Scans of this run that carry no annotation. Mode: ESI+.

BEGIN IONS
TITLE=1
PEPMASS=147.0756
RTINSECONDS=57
44.0215 50
46.0041 43
62.0058 50
74.0600 50
75.0221 50
85.0559 50
92.0500 50
100.0850 50
104.0501 50
105.0487 50
113.0554 50
118.0613 50
119.0636 100
130.0326 100
END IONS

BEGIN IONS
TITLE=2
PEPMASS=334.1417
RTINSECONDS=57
61.0128 8
84.0468 48
101.0758 5
104.0558 24
116.0741 7
137.0588 5
144.0674 100
146.0662 10
161.0908 18
END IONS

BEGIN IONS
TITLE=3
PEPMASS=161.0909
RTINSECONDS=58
43.0581 43
44.0560 43
55.0614 50
56.0544 43
59.0509 50
71.0521 100
80.0364 50
81.0377 50
83.0577 50
98.0639 50
107.0618 50
109.0322 50
120.0609 50
134.0615 100
END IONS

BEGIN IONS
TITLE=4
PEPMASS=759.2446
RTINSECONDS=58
221.0821 12
281.0515 31
282.0536 20
295.1060 8
341.0193 12
342.0114 12
355.0706 12
356.0643 12
415.0223 12
430.0832 20
503.0997 16
504.1088 30
571.2164 12
587.2299 100
END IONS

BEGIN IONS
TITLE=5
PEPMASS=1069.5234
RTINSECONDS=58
445.1189 4
533.2358 4
534.2552 4
535.2561 100
759.2158 4
END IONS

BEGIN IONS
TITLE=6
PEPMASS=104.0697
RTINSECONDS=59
40.9364 29
41.0416 67
42.0370 33
44.0532 100
45.0267 33
56.0523 29
58.0701 67
59.0541 29
69.0749 29
71.0758 67
77.0389 29
78.0537 29
86.0464 29
END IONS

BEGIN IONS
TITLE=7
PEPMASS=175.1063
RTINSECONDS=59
44.0523 100
104.0702 7
130.0679 6
132.0450 6
END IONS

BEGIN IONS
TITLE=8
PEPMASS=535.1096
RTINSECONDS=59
507.2689 100
END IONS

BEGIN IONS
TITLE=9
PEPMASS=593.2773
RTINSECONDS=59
535.2659 100
END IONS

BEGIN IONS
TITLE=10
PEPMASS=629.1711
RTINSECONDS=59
89.0600 8
133.0854 8
175.1059 8
415.2571 8
416.2399 8
477.2262 8
503.2415 8
520.2482 8
531.2258 8
534.2162 8
537.2803 8
547.2313 8
549.2384 100
550.2466 45
END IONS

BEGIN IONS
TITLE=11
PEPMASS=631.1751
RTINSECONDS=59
223.0611 10
374.1853 10
415.2485 10
503.2226 10
505.2453 15
521.2455 10
531.2452 15
535.2139 10
549.2384 100
550.2598 33
551.2492 31
552.2526 34
613.3852 10
631.1680 20
END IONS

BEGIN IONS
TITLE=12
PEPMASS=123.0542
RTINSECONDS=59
53.0438 14
78.0375 35
80.0540 100
END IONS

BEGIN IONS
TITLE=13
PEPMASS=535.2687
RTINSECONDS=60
507.2657 1
535.2724 100
END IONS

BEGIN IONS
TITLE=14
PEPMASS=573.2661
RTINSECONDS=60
535.2626 100
END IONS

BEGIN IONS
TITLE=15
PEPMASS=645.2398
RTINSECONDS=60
89.0640 30
177.1125 30
191.1075 30
219.1307 30
285.1230 30
372.2280 30
482.2185 30
529.2164 30
533.2228 30
563.2275 100
565.2236 97
566.2498 46
589.2545 46
605.2267 76
END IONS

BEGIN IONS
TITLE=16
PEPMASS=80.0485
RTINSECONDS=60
53.0458 50
78.0400 100
END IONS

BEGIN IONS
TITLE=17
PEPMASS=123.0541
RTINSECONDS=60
53.0407 12
78.0363 38
80.0527 100
123.0572 20
END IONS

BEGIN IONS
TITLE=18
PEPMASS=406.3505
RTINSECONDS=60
56.0533 9
86.0999 18
88.0418 9
109.1071 9
114.0993 9
116.0742 9
134.0777 9
137.0737 9
138.0180 9
218.1499 18
256.2696 18
300.2849 44
344.3152 52
406.3452 100
END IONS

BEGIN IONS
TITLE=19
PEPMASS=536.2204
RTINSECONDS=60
281.0492 100
508.2758 80
END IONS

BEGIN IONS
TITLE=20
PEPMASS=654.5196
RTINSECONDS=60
536.2677 100
END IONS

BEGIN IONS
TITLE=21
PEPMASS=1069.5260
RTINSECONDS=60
535.2594 100
END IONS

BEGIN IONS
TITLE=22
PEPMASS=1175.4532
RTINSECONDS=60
535.2594 62
587.2265 63
589.2442 100
END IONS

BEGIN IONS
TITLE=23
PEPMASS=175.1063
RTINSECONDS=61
44.0542 100
104.0760 8
130.0680 5
132.0484 7
END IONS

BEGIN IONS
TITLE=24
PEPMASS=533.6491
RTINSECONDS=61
215.1366 6
300.2901 13
406.3484 25
433.2426 13
447.2090 25
461.2188 100
462.2303 42
477.2604 13
478.2771 13
503.2388 59
504.2418 19
505.2615 13
506.2507 13
519.2332 13
END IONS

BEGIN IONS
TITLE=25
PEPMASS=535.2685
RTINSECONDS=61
507.2693 1
535.2729 100
END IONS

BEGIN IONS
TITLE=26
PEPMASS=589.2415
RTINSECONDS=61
513.2211 1
545.2480 1
587.2305 1
589.2345 100
END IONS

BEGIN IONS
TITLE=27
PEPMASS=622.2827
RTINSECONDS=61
550.2471 6
589.2345 100
END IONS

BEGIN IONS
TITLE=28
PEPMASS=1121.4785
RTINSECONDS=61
495.2260 4
507.2155 4
532.2341 8
533.2396 58
534.2363 12
535.2696 100
548.2382 8
549.2488 8
550.2372 20
551.2233 8
566.2202 8
587.2305 20
589.2345 27
622.2156 8
END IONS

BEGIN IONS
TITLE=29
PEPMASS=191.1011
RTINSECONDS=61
56.0523 31
57.0361 8
74.0625 100
84.0456 6
END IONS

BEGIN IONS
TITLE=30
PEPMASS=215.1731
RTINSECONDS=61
43.0572 17
56.0502 11
57.0722 8
71.0877 31
74.0625 46
83.0514 8
88.1144 5
100.0796 27
111.0445 9
114.0964 8
170.1561 100
END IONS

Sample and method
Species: Haliotis discus hannai
Acquired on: ABI Sciex 5600 TripleTOF
Study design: Juvenile Pacific abalone were acclimated at 10 °C or 30 °C for 62 days, then exposed to acute 31 °C heat stress. Hepatopancreas metabolomes were compared before and after heat exposure to study metabolic adaptation to heat.
Run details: method: positive ion mode, HILIC; material: hepatopancreas; treatment: 31 °C acute heat for 3 hours; acclimation: 30 °C for 62 days; heat exposure: group H exposure to 31°C for 3hours
Data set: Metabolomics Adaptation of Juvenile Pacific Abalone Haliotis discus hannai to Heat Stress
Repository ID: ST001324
